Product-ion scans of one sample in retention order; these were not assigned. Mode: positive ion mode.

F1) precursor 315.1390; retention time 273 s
(85.0328,4)
(105.0382,36)
(106.0417,2)
(149.0661,100)
(150.0700,10)
(199.1317,3)
(212.2100,2)
(227.1276,14)
(228.1323,3)
(240.1000,3)
(255.1237,12)
(256.1281,2)
(269.1404,4)
(287.1519,3)

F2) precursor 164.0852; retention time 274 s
(77.0426,21)
(95.0534,33)
(105.0393,100)
(106.0427,8)

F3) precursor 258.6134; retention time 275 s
(95.0531,3)
(105.0379,100)
(106.0426,8)
(133.0224,4)
(151.0348,3)
(160.9982,6)
(163.0818,33)
(164.0834,3)
(179.0099,16)
(191.0700,2)
(197.0198,23)
(198.0229,5)
(211.0370,2)
(215.0310,41)
(216.0359,4)
(233.0418,2)

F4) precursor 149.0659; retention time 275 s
(77.0419,28)
(95.0535,29)
(96.0590,3)
(103.0606,3)
(105.0403,100)
(106.0392,5)
(149.0664,19)

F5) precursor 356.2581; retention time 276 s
(69.0741,4)
(79.0583,13)
(81.0752,4)
(83.0532,6)
(85.0328,17)
(85.0689,3)
(93.0746,22)
(95.0913,3)
(97.0689,2)
(105.0384,10)
(105.0746,3)
(107.0905,21)
(109.1062,6)
(111.0858,3)
(119.0910,3)
(133.1063,4)
(135.0842,3)
(135.1220,50)
(136.1235,5)
(144.1070,15)
(145.1082,3)
(147.1233,3)
(148.1200,2)
(153.1340,100)
(154.1376,11)
(163.0822,7)
(173.0519,5)
(195.1481,4)
(197.0879,2)
(215.0284,2)
(232.1273,23)
(233.1334,3)
(256.1648,6)
(279.1677,3)
(297.1807,3)
(356.2585,65)

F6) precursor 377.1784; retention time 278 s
(105.0381,28)
(106.0411,3)
(133.0241,2)
(136.0748,2)
(145.0767,11)
(149.0667,3)
(154.0803,2)
(157.0604,3)
(160.9987,9)
(163.0816,10)
(166.0641,4)
(173.0558,4)
(179.0099,23)
(189.0513,3)
(191.0665,12)
(197.0210,44)
(197.0918,20)
(198.0248,2)
(206.0964,13)
(207.0624,2)
(209.0778,13)
(215.0318,74)
(216.0370,7)
(219.0290,2)
(233.0430,6)
(237.0522,3)
(238.0493,2)
(255.0638,5)
(258.1130,100)
(259.1166,4)
(277.0878,8)
(295.0982,52)
(296.1025,7)
(313.1093,30)
(314.1128,4)
(319.0630,3)

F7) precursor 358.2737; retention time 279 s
(67.0585,2)
(81.0740,34)
(82.0772,2)
(83.0888,2)
(85.0328,6)
(95.0898,75)
(96.0934,6)
(97.1045,2)
(105.0375,4)
(137.1383,100)
(138.1411,11)
(144.1084,18)
(145.0551,6)
(155.1497,64)
(156.1528,6)
(163.0824,5)
(299.1979,11)
(358.2742,100)

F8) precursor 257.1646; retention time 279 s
(79.0583,13)
(81.0739,7)
(84.0854,7)
(85.0322,83)
(86.0355,5)
(91.0590,18)
(93.0735,11)
(95.0531,11)
(95.0895,9)
(102.0950,5)
(103.0435,12)
(105.0383,100)
(105.0746,37)
(106.0407,11)
(107.0533,16)
(107.0906,6)
(109.0692,5)
(119.0907,22)
(121.0687,8)
(129.0811,5)
(133.0701,15)
(133.1073,13)
(135.0857,5)
(144.1082,50)
(147.0867,9)
(147.1238,6)
(151.0816,5)
(160.9967,5)
(162.1194,99)
(163.0821,50)
(163.1221,6)
(164.0860,7)
(165.0978,10)
(179.0088,18)
(197.0200,38)
(215.0316,52)

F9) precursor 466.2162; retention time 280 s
(95.0886,10)
(145.1073,10)
(161.1368,10)
(163.0914,12)
(189.1119,18)
(225.1120,19)
(227.1355,15)
(233.0867,9)
(239.1265,12)
(251.1897,10)
(253.2034,11)
(261.1208,25)
(271.1210,12)
(285.1364,29)
(297.1343,16)
(299.1504,14)
(301.1299,10)
(304.1293,31)
(319.1408,14)
(331.1422,11)
(332.1486,9)
(333.1592,10)
(343.1419,12)
(379.3217,11)
(389.1650,12)
(391.1711,19)
(392.1770,13)
(393.1801,11)
(404.1725,10)
(406.1927,42)
(407.1989,21)
(451.1920,19)
(463.2835,18)
(464.2014,9)
(464.3022,12)
(466.2169,100)

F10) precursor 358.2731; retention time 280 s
(67.0584,4)
(79.0591,2)
(81.0741,41)
(82.0772,3)
(83.0895,3)
(85.0319,8)
(95.0896,91)
(96.0931,7)
(105.0380,3)
(137.1380,100)
(138.1413,10)
(144.1079,18)
(145.0554,6)
(155.1492,57)
(156.1529,5)
(163.0818,3)
(299.1971,7)
(358.2732,83)

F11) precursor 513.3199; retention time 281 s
(85.0324,34)
(95.0888,8)
(105.0745,5)
(107.0898,5)
(109.1051,6)
(119.0899,9)
(121.1061,8)
(130.0918,19)
(131.0934,5)
(133.1059,15)
(144.1076,26)
(145.1066,7)
(147.1214,6)
(148.1013,5)
(157.1090,6)
(159.1224,7)
(183.0722,5)
(189.1714,12)
(203.1870,9)
(231.1859,5)
(242.1471,6)
(243.1563,7)
(253.2059,11)
(255.2187,6)
(261.1172,7)
(274.1209,8)
(281.2395,9)
(299.2469,13)
(333.2189,26)
(334.2239,5)
(351.1742,10)
(369.2079,7)
(378.2748,8)
(387.2210,14)
(395.3121,11)
(513.3192,100)

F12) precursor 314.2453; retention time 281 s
(67.0582,2)
(85.0323,55)
(86.0355,3)
(91.0581,3)
(93.0737,5)
(95.0527,2)
(95.0898,3)
(105.0379,38)
(105.0746,3)
(106.0405,3)
(107.0902,4)
(109.1056,4)
(119.0904,2)
(133.1073,3)
(135.1219,6)
(144.1077,9)
(147.1230,4)
(149.0657,100)
(149.1387,2)
(150.0692,9)
(151.1171,3)
(153.1339,3)
(159.1231,2)
(161.1378,2)
(255.1682,6)
(314.2457,14)

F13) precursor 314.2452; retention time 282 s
(81.0740,4)
(83.0900,2)
(85.0323,30)
(93.0742,2)
(95.0528,4)
(95.0891,4)
(105.0374,43)
(105.0750,2)
(106.0408,3)
(107.0898,4)
(109.1052,4)
(133.1060,2)
(135.1231,2)
(144.1071,3)
(147.1233,4)
(149.0652,100)
(149.1376,3)
(150.0681,11)
(165.1315,2)
(255.1682,3)
(314.2443,5)

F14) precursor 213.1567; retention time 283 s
(77.0429,9)
(79.0583,4)
(81.0742,6)
(91.0583,7)
(93.0748,5)
(95.0531,19)
(95.0885,8)
(105.0380,100)
(105.0737,3)
(106.0415,9)
(107.0893,8)
(149.0652,50)
(150.0695,7)

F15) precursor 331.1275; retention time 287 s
(85.0314,2)
(95.0899,3)
(105.0379,25)
(105.0752,3)
(106.0419,3)
(109.1050,2)
(149.0653,100)
(150.0693,7)
(299.1490,4)
(331.1291,25)

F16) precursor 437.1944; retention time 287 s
(133.1049,3)
(175.1184,10)
(235.1421,18)
(236.1449,4)
(317.1489,5)
(377.1707,13)
(378.1769,3)
(435.1793,100)
(435.2523,4)
(435.2891,4)
(437.1903,9)

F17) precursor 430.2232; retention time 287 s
(81.0737,3)
(89.0634,4)
(91.0575,3)
(95.0519,3)
(105.0376,12)
(105.0729,3)
(113.0647,3)
(115.0437,3)
(117.0742,3)
(119.0890,3)
(121.0691,7)
(123.0842,3)
(129.0750,4)
(131.0919,3)
(133.0698,2)
(133.1062,11)
(142.0840,3)
(145.1077,3)
(147.1209,4)
(149.0655,100)
(149.1013,3)
(150.0689,9)
(157.1066,5)
(159.0714,3)
(175.1181,30)
(176.1216,2)
(189.1181,3)
(193.0912,4)
(193.1299,3)
(209.1255,2)
(235.1421,56)
(236.1427,4)
(247.1242,2)
(299.1521,6)
(427.2830,4)
(428.3157,6)

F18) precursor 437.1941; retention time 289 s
(97.1063,5)
(109.1053,4)
(125.1000,13)
(126.1042,7)
(131.0921,5)
(133.1048,7)
(145.1092,6)
(147.1204,5)
(157.1043,4)
(171.1082,5)
(172.1116,5)
(175.1177,20)
(189.1191,10)
(190.1240,7)
(213.1719,7)
(227.1345,10)
(228.1394,15)
(235.1412,32)
(236.1448,4)
(245.1464,13)
(246.1504,17)
(247.1498,4)
(253.1444,7)
(281.1404,9)
(299.1496,63)
(300.1548,13)
(317.1475,5)
(365.2984,7)
(377.1707,22)
(378.1781,5)
(383.3083,11)
(401.3217,5)
(416.2510,5)
(435.1786,100)
(435.2515,15)
(437.1917,15)

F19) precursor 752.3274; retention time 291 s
(279.1231,3)
(297.1353,37)
(298.1404,9)
(299.1507,4)
(339.1454,2)
(455.1606,2)
(459.1956,3)
(473.1709,8)
(523.2571,8)
(524.2581,3)
(565.2691,3)
(566.2675,2)
(583.2769,100)
(584.2797,40)
(585.2846,11)
(625.2916,5)
(626.2973,3)
(723.2884,2)
(727.3253,20)
(728.3306,8)
(729.3317,2)
(741.3052,12)
(742.3049,5)
(745.3370,50)
(746.3386,24)
(747.3430,6)
(748.3483,2)

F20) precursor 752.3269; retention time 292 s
(253.1021,3)
(253.1427,3)
(279.1209,7)
(297.1344,44)
(298.1377,11)
(299.1463,9)
(320.2024,2)
(325.1243,3)
(339.1437,4)
(377.1718,3)
(437.1938,5)
(441.1852,4)
(455.2397,4)
(459.1861,3)
(471.2134,3)
(473.1736,12)
(474.1716,3)
(523.2519,9)
(524.2582,4)
(538.2719,3)
(565.2709,5)
(583.2774,100)
(584.2820,42)
(585.2869,8)
(586.2820,2)
(625.2873,6)
(709.3139,2)
(723.2972,3)
(727.3230,27)
(728.3331,12)
(729.3313,3)
(741.3101,19)
(742.3040,8)
(745.3354,78)
(746.3387,30)
(747.3409,10)

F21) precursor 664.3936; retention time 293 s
(85.0324,7)
(93.0740,5)
(119.0898,4)
(126.0584,4)
(131.0910,3)
(133.1035,3)
(143.0917,3)
(144.1070,3)
(145.1096,4)
(159.1234,4)
(161.0977,3)
(171.1230,3)
(204.0956,6)
(233.0983,3)
(299.1487,5)
(300.1639,3)
(315.1126,3)
(315.1515,5)
(323.1989,3)
(335.1955,3)
(337.1182,6)
(349.2133,5)
(351.2270,7)
(470.3451,100)
(471.2100,3)
(471.3484,30)
(472.3526,9)
(488.3560,22)
(489.3606,8)
(529.2351,3)
(661.2789,5)
(661.3475,5)
(661.4238,5)
(662.2751,3)
(662.4153,5)
(664.3912,25)

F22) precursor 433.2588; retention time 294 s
(79.0585,2)
(83.0890,6)
(97.1049,20)
(107.0892,11)
(125.1010,48)
(126.1039,6)
(133.1054,3)
(135.0856,4)
(143.1117,5)
(153.0971,8)
(171.1075,28)
(172.1123,2)
(175.1172,2)
(189.1191,45)
(190.1216,4)
(227.1358,100)
(228.1396,12)
(245.1473,52)
(246.1485,5)
(397.2351,12)
(398.2388,2)
(415.2485,20)
(416.2458,4)
(431.2274,2)
(431.2566,3)

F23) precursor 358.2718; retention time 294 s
(69.0715,5)
(81.0716,14)
(83.0908,7)
(85.0322,46)
(95.0892,26)
(97.1036,5)
(105.0377,40)
(109.1055,11)
(111.0863,4)
(115.0803,4)
(119.0905,14)
(121.0712,7)
(121.1030,5)
(123.0851,13)
(133.1044,9)
(135.1208,15)
(137.1019,8)
(137.1380,27)
(141.0981,4)
(144.1071,39)
(145.0700,4)
(145.1052,7)
(151.1518,5)
(153.1330,47)
(154.1352,8)
(155.1115,5)
(155.1445,4)
(159.1195,4)
(161.1386,48)
(162.1210,5)
(163.0811,57)
(179.1504,17)
(197.1602,53)
(299.1958,12)
(356.2563,42)
(358.2710,100)

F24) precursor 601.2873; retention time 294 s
(243.1222,3)
(261.1175,4)
(285.1329,11)
(286.1374,3)
(287.1473,3)
(299.1500,100)
(300.1531,21)
(301.1602,3)
(303.1458,11)
(365.1501,10)
(599.2635,2)

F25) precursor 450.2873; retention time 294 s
(81.0738,12)
(95.0879,13)
(97.1037,17)
(109.1052,19)
(119.0873,13)
(121.1027,15)
(125.1004,39)
(133.1038,13)
(135.1213,19)
(143.0892,20)
(145.1061,44)
(147.1218,21)
(157.1061,18)
(159.1221,19)
(171.1079,25)
(173.1352,13)
(185.1360,13)
(189.1188,45)
(211.1530,18)
(227.1350,96)
(228.1385,12)
(241.1704,12)
(245.1460,42)
(253.2050,15)
(267.1834,25)
(268.1898,33)
(269.1981,21)
(337.2650,16)
(377.2977,25)
(395.3090,100)
(396.3104,29)
(397.2333,13)
(413.3223,27)
(414.3215,12)
(415.2499,24)
(447.2479,18)

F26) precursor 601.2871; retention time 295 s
(227.1254,8)
(243.1213,7)
(261.1191,4)
(269.1381,15)
(270.1307,2)
(271.1170,23)
(272.1216,5)
(285.1339,16)
(286.1364,3)
(287.1491,49)
(288.1526,8)
(299.1493,100)
(300.1537,21)
(301.1582,4)
(303.1446,15)
(304.1485,3)
(365.1495,11)
(544.3643,3)

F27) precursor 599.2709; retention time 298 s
(148.0808,3)
(166.0938,8)
(204.0918,2)
(225.1097,3)
(227.1250,13)
(239.1259,2)
(241.1356,3)
(243.1204,2)
(253.1038,5)
(261.1205,7)
(267.1227,2)
(269.1377,38)
(270.1360,8)
(271.1168,51)
(272.1217,10)
(285.1333,7)
(287.1491,100)
(288.1504,17)
(289.1590,2)
(299.1487,53)
(300.1552,8)
(301.1648,3)
(303.1424,8)
(313.1302,3)
(365.1482,23)
(539.2332,2)
(544.3631,12)
(545.3777,2)
(562.3823,3)
(596.3783,3)
(597.3323,3)

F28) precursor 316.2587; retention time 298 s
(85.0321,59)
(95.0530,2)
(105.0374,39)
(106.0406,2)
(144.1074,10)
(149.0649,100)
(150.0685,11)
(155.1478,5)
(257.1834,13)
(316.2587,22)

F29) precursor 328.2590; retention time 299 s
(81.0375,10)
(81.0736,16)
(83.0515,8)
(83.0871,7)
(85.0319,61)
(86.0354,7)
(93.0739,9)
(105.0374,27)
(105.0724,7)
(107.0888,14)
(109.1060,10)
(110.1059,9)
(119.0888,10)
(121.1048,11)
(123.0837,8)
(125.1008,11)
(133.1048,7)
(135.1246,7)
(137.1014,9)
(139.1166,18)
(144.1080,14)
(145.1033,9)
(147.1216,12)
(149.0646,100)
(151.1174,10)
(155.1131,13)
(157.1302,12)
(162.1174,9)
(173.1219,13)
(177.1348,7)
(193.1285,21)
(211.1396,12)
(269.1875,7)
(275.2118,10)
(293.2199,20)
(328.2613,28)

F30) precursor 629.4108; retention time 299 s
(109.1049,3)
(141.0232,15)
(145.1064,4)
(159.0346,4)
(159.1226,3)
(161.1390,2)
(213.1707,2)
(227.1857,2)
(253.1418,4)
(253.2032,3)
(255.2189,5)
(271.2162,2)
(345.1562,12)
(346.1607,2)
(363.3173,9)
(364.3189,4)
(381.3285,100)
(382.3317,31)
(383.3368,4)
(399.3391,34)
(400.3428,9)
(417.3496,8)
(418.3525,3)
(557.3666,8)
(558.3699,3)
(575.3753,9)
(576.3835,4)
(593.3875,2)

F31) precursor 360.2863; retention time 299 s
(83.0903,7)
(85.0320,100)
(86.0364,8)
(93.0737,7)
(95.0874,11)
(105.0375,72)
(106.0420,4)
(107.0915,6)
(121.0694,9)
(121.1063,6)
(133.1054,8)
(135.0493,5)
(137.1005,7)
(137.1362,6)
(141.0970,6)
(144.1079,25)
(145.0538,15)
(146.1105,5)
(149.0672,5)
(163.0804,83)
(163.1526,8)
(164.0832,6)
(179.0756,6)
(193.1786,12)
(283.1992,7)
(313.2358,11)
(360.2891,70)

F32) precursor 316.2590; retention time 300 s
(85.0319,100)
(86.0347,4)
(95.0524,2)
(95.0901,2)
(105.0369,35)
(106.0410,3)
(129.0827,2)
(144.1069,12)
(149.0648,93)
(150.0680,12)
(155.1487,7)
(257.1833,10)
(258.1880,2)
(316.2588,24)

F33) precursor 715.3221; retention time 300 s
(297.1330,23)
(298.1367,4)
(583.2752,100)
(584.2785,40)
(585.2822,7)
(715.3215,7)

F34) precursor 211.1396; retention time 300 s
(77.0443,5)
(81.0378,2)
(91.0576,3)
(95.0524,12)
(105.0376,100)
(106.0406,4)
(149.0642,51)
(150.0677,7)
(151.1174,2)

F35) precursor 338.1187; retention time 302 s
(81.0733,11)
(85.0309,13)
(95.0886,14)
(105.0377,27)
(105.0742,14)
(110.0753,87)
(121.0683,11)
(149.0653,54)
(156.0831,100)
(163.0820,14)
(220.1371,10)
(245.0843,9)
(338.1169,47)

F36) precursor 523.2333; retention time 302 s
(95.0887,4)
(105.0720,4)
(107.0877,5)
(117.0737,18)
(123.0834,5)
(129.0723,4)
(131.0901,9)
(133.1054,8)
(143.0887,17)
(144.0918,5)
(149.1001,4)
(157.1073,5)
(159.1207,9)
(161.1393,4)
(165.0952,5)
(171.1208,4)
(183.1188,7)
(201.1347,21)
(202.1401,5)
(223.1170,7)
(253.2034,5)
(261.1526,4)
(283.1402,12)
(284.1440,5)
(343.1634,17)
(383.3484,4)
(403.1842,32)
(404.1905,8)
(425.2810,7)
(463.1366,3)
(463.2086,80)
(464.2123,27)
(465.2102,6)
(521.2885,7)
(521.3458,11)
(523.2328,100)

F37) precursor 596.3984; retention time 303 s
(84.0480,3)
(126.0590,39)
(127.0598,4)
(135.1207,4)
(138.0594,62)
(139.0631,7)
(144.0698,20)
(147.1218,3)
(149.1371,4)
(163.1538,2)
(168.0701,31)
(169.0727,3)
(175.1543,3)
(186.0821,33)
(187.0858,5)
(204.0932,100)
(205.0955,11)
(215.1859,2)
(222.1041,4)
(299.1504,4)
(337.1152,2)
(357.2894,19)
(358.2974,4)
(381.3272,2)
(560.3641,2)
(593.3466,2)
(593.3751,2)

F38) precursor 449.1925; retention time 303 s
(107.0897,2)
(109.1049,2)
(121.0713,1)
(121.1048,3)
(125.0990,2)
(147.1216,2)
(149.0624,1)
(149.1002,2)
(159.1195,2)
(189.1197,4)
(191.1102,1)
(203.1415,1)
(213.1684,4)
(227.1329,2)
(231.1818,1)
(233.0860,2)
(235.1765,1)
(239.1830,1)
(241.1500,2)
(245.1452,3)
(253.2034,1)
(255.2198,1)
(259.1614,2)
(275.1172,1)
(276.1226,4)
(299.1466,1)
(333.0572,1)
(333.1024,20)
(334.1113,4)
(379.3112,3)
(397.3254,4)
(415.3358,1)
(446.2608,13)
(447.2573,7)
(447.3068,2)
(449.1921,100)

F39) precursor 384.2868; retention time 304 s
(85.0320,70)
(93.0745,10)
(95.0884,16)
(105.0779,7)
(107.0872,9)
(121.1061,12)
(133.1032,8)
(135.1224,8)
(144.1079,18)
(145.0508,6)
(145.1070,10)
(147.1239,8)
(157.1041,9)
(159.1210,7)
(161.1359,15)
(163.1533,27)
(175.1253,6)
(177.1695,9)
(205.1681,6)
(232.1248,8)
(234.0906,6)
(255.2183,8)
(365.2981,7)
(382.1149,5)
(382.2729,6)
(384.2892,100)

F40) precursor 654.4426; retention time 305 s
(84.0471,3)
(126.0590,44)
(138.0592,38)
(139.0623,3)
(144.0700,11)
(165.0959,3)
(168.0706,23)
(169.0744,2)
(186.0818,28)
(187.0838,2)
(204.0931,100)
(205.0965,10)
(337.1154,45)
(338.1191,13)
(397.3228,10)
(398.3254,3)
(415.3356,3)
(651.3886,5)
(652.3917,2)

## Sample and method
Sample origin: Homo sapiens
Acquired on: maXis
Study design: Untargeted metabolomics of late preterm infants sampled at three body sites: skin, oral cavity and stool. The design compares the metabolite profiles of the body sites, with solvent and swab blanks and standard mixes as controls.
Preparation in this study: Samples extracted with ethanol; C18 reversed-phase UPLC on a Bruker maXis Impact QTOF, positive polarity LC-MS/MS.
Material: feces
Method: C18 RP-UPLC maXis Impact positive mode
Clinical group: healthy late preterm infant
